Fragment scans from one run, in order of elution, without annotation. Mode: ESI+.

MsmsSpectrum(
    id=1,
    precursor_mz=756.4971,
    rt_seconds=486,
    masses=[756.4939, 713.3728, 229.1441, 203.1314, 175.1354, 87.0502],
    heights=[100.0, 3.3, 4.5, 6.9, 3.3, 18.8]
)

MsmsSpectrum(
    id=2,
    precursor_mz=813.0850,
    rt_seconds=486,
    masses=[727.9761, 313.2003, 233.1778, 215.1466, 186.1287, 175.1365, 157.1126, 117.0956],
    heights=[23.1, 17.9, 52.6, 20.5, 44.8, 56.4, 22.1, 100.0]
)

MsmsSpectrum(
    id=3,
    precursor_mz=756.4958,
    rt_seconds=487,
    masses=[756.4958, 712.3819, 87.0489, 80.9546],
    heights=[100.0, 5.6, 6.3, 5.1]
)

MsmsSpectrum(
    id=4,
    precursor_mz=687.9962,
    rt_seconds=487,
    masses=[686.4581, 686.1233, 669.4526, 355.0689, 215.1660, 190.9073, 157.1247, 115.0842],
    heights=[54.9, 41.8, 47.8, 56.5, 41.8, 56.5, 100.0, 59.8]
)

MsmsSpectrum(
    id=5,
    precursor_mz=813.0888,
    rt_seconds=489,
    masses=[371.2375, 313.2046, 291.2207, 244.1690, 233.1799, 186.1272, 175.1358, 117.0955, 81.0366],
    heights=[21.1, 21.4, 29.7, 23.3, 60.8, 32.3, 64.4, 100.0, 18.8]
)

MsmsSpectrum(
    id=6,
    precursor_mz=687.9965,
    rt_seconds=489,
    masses=[686.4487, 685.4444, 371.2393, 190.9058, 157.1285],
    heights=[94.5, 100.0, 65.6, 60.1, 95.3]
)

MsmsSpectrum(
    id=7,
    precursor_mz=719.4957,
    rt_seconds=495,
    masses=[719.4929, 607.3807, 551.3312, 295.1893, 157.1298],
    heights=[100.0, 3.3, 6.2, 3.5, 7.8]
)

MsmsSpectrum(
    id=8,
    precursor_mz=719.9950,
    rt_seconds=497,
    masses=[719.9967, 718.4855, 663.4601, 608.3988, 607.3906, 551.3383, 495.2696, 157.1280],
    heights=[100.0, 3.8, 5.6, 3.1, 10.7, 5.1, 3.5, 10.4]
)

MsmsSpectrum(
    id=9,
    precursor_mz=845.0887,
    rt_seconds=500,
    masses=[845.0866, 843.5759, 842.6271, 841.9114, 186.1277, 175.1374, 117.0943],
    heights=[100.0, 12.7, 3.6, 4.7, 3.9, 7.2, 3.6]
)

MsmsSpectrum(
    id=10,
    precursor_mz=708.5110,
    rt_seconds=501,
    masses=[706.8201, 706.4873, 706.1538, 705.9801, 705.4728, 704.9742, 665.4629, 664.4542, 663.4583, 608.3959, 607.3944, 607.3387, 553.3404, 552.3361, 551.3309, 496.2656, 495.2673, 439.2069],
    heights=[36.8, 63.3, 64.6, 8.4, 15.0, 15.7, 11.7, 42.7, 100.0, 44.4, 89.6, 14.2, 10.3, 34.5, 95.9, 15.1, 43.1, 12.0]
)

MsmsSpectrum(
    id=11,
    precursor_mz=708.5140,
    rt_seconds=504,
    masses=[706.8200, 706.4838, 706.1522, 705.8112, 705.4758, 704.9631, 665.4711, 664.4567, 663.4539, 609.3958, 608.3973, 607.3936, 553.3397, 552.3318, 551.3314, 496.2704, 495.2663, 439.2057],
    heights=[35.5, 79.2, 85.6, 6.2, 8.6, 6.2, 8.4, 31.4, 84.2, 7.3, 38.6, 100.0, 8.3, 38.7, 90.0, 24.1, 72.7, 12.6]
)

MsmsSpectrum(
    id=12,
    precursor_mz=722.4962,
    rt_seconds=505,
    masses=[720.4904, 719.9965, 719.4965, 686.4449, 685.4380, 665.4533, 664.4578, 663.4552, 663.3859, 609.3929, 608.3983, 607.3926, 553.3412, 552.3369, 551.3328, 496.2736, 495.2676, 439.2082],
    heights=[3.2, 9.4, 9.8, 17.6, 100.0, 4.8, 22.2, 44.9, 3.3, 3.1, 25.9, 61.1, 4.8, 20.5, 47.0, 15.9, 38.7, 3.5]
)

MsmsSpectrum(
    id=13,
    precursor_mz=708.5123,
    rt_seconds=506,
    masses=[706.8210, 706.4885, 706.1497, 705.4704, 704.9660, 665.4570, 664.4589, 663.4533, 609.3973, 608.3941, 607.3918, 553.3367, 552.3337, 551.3306, 496.2708, 495.2687, 439.2063, 117.0964],
    heights=[41.9, 66.0, 48.0, 11.3, 8.6, 9.8, 33.5, 69.9, 8.2, 42.5, 89.2, 4.2, 27.0, 100.0, 17.3, 67.5, 12.7, 5.4]
)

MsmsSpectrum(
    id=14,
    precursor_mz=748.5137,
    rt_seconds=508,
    masses=[748.5157, 663.4573, 607.3826, 551.3302, 495.2767, 157.1276, 117.0960, 99.0869],
    heights=[100.0, 7.0, 7.6, 6.2, 6.9, 18.0, 5.8, 7.7]
)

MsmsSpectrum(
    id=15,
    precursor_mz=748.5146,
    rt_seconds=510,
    masses=[748.5157, 495.2628, 157.1253],
    heights=[100.0, 4.9, 6.8]
)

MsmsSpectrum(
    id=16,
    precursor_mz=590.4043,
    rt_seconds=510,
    masses=[590.4023, 588.8828, 588.5567, 588.4932, 588.3862, 587.5480, 327.3417, 310.3185],
    heights=[100.0, 4.3, 22.1, 4.1, 6.2, 57.1, 8.4, 5.2]
)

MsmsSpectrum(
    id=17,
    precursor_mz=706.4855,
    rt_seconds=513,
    masses=[706.4901, 704.9791, 704.4619, 664.4587, 663.4529, 608.3950, 607.3929, 551.3325, 495.2673, 447.2946, 371.2433, 357.0739, 356.0729, 285.0109, 175.1361],
    heights=[100.0, 6.9, 11.6, 6.2, 19.9, 6.9, 26.8, 19.5, 13.4, 5.4, 6.9, 7.9, 6.3, 5.3, 7.7]
)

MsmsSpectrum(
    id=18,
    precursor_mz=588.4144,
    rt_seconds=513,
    masses=[558.0133],
    heights=[100.0]
)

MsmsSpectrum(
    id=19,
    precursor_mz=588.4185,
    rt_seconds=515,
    masses=[558.0177],
    heights=[100.0]
)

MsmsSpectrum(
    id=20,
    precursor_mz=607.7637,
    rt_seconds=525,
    masses=[605.4268, 313.2031, 175.1309, 117.0949, 101.0755, 81.0358],
    heights=[90.5, 41.5, 43.5, 100.0, 39.0, 62.0]
)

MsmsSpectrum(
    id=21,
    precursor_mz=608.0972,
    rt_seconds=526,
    masses=[606.4280, 605.4191, 487.3248, 175.1360, 117.0942, 101.0764],
    heights=[55.8, 91.3, 44.8, 82.0, 100.0, 48.8]
)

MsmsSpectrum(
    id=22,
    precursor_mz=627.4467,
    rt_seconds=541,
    masses=[625.3153, 625.0396, 624.0349, 357.0768, 356.0723, 355.0719, 355.0341, 299.0656, 291.2157, 285.0113, 224.0678, 223.0669, 175.1362, 117.0954],
    heights=[17.9, 24.2, 100.0, 15.6, 27.9, 42.1, 10.9, 14.8, 10.4, 22.8, 12.0, 29.6, 21.7, 16.6]
)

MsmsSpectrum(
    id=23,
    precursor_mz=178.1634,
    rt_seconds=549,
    masses=[178.1624, 150.1273, 149.1243, 148.1170, 135.1072, 134.1005],
    heights=[57.2, 15.4, 100.0, 18.5, 4.8, 11.2]
)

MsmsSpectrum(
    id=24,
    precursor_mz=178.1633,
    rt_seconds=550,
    masses=[178.1638, 150.1280, 149.1250, 148.1163, 135.1085, 134.1023],
    heights=[52.0, 4.7, 100.0, 14.0, 8.5, 5.2]
)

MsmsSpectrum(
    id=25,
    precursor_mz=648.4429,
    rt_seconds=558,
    masses=[648.4438, 646.9316, 646.4304, 610.4372, 609.4244, 608.4202, 371.2379, 186.1258, 176.1426, 175.1383, 117.0959],
    heights=[100.0, 4.9, 4.3, 4.4, 23.4, 46.4, 4.0, 4.6, 2.6, 6.0, 6.1]
)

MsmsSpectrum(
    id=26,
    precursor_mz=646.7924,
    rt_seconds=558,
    masses=[609.4241, 609.3621, 608.4233, 233.1766, 175.1355, 117.0968],
    heights=[26.8, 6.3, 100.0, 11.6, 12.6, 12.7]
)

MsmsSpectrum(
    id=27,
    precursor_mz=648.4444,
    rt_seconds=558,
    masses=[648.4448, 646.9225, 646.4271, 610.4337, 609.4269, 608.4218, 505.3336, 186.1282, 175.1353, 117.0961],
    heights=[100.0, 2.3, 2.9, 2.0, 11.8, 27.8, 2.2, 3.6, 2.9, 5.4]
)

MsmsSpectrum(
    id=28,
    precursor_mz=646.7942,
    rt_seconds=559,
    masses=[609.4276, 608.4219, 389.2522, 313.1955, 244.1690, 233.1783, 175.1363, 117.0967],
    heights=[20.0, 100.0, 12.3, 12.7, 9.5, 15.1, 32.7, 19.0]
)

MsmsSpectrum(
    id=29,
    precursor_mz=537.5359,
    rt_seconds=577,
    masses=[537.5329, 300.3116, 299.3108, 284.2844, 283.2862, 282.2827, 281.2990, 216.9258, 184.8949, 148.9388, 80.9547],
    heights=[2.9, 3.3, 16.1, 2.9, 19.2, 100.0, 13.6, 7.1, 3.9, 2.9, 2.9]
)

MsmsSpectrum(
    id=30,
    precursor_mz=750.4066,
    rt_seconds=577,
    masses=[725.8582, 713.3875, 712.3824, 711.3792, 710.3871, 709.3810, 410.8709, 362.9266, 352.8950, 242.9284, 226.9550, 218.9244, 216.9266, 184.8929, 158.9685],
    heights=[2.6, 3.3, 15.1, 50.7, 42.1, 100.0, 3.3, 2.6, 2.8, 2.5, 19.8, 3.5, 11.5, 2.5, 2.8]
)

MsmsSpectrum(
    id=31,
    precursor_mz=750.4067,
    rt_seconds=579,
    masses=[747.4934, 713.3854, 712.3784, 711.3817, 710.3826, 710.2809, 709.3813, 420.8804, 352.8951, 352.8073, 226.9532, 218.9240, 216.9253, 158.9682],
    heights=[1.9, 3.7, 19.0, 56.3, 47.0, 1.6, 100.0, 1.4, 1.8, 1.3, 10.1, 1.4, 7.8, 1.8]
)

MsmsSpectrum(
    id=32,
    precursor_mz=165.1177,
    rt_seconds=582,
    masses=[148.0922, 125.0819, 124.0913, 107.0652],
    heights=[13.9, 4.9, 100.0, 56.2]
)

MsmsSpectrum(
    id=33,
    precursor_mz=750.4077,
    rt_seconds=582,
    masses=[713.3849, 712.3831, 711.3824, 710.3835, 710.2905, 709.3819, 709.2310, 695.3469, 693.3623, 226.9530, 216.9245],
    heights=[3.0, 19.3, 55.3, 51.3, 1.7, 100.0, 1.7, 1.3, 1.3, 4.5, 2.8]
)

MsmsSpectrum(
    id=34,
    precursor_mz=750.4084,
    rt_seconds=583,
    masses=[713.3920, 712.3840, 711.3818, 710.3847, 709.3815, 709.1956, 693.3496, 226.9541],
    heights=[2.1, 14.5, 46.5, 40.9, 100.0, 1.2, 3.0, 1.6]
)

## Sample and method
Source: Staphylococcus aureus
MS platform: maXis
Preparation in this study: Untargeted reversed-phase C18 HRLC-MS/MS on a maXis instrument.
Run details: medium: CA-MHB; method: RP-C18 untargeted HRLC-MS/MS, maXis
Study: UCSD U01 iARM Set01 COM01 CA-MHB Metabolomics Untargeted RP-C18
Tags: UCSD U01
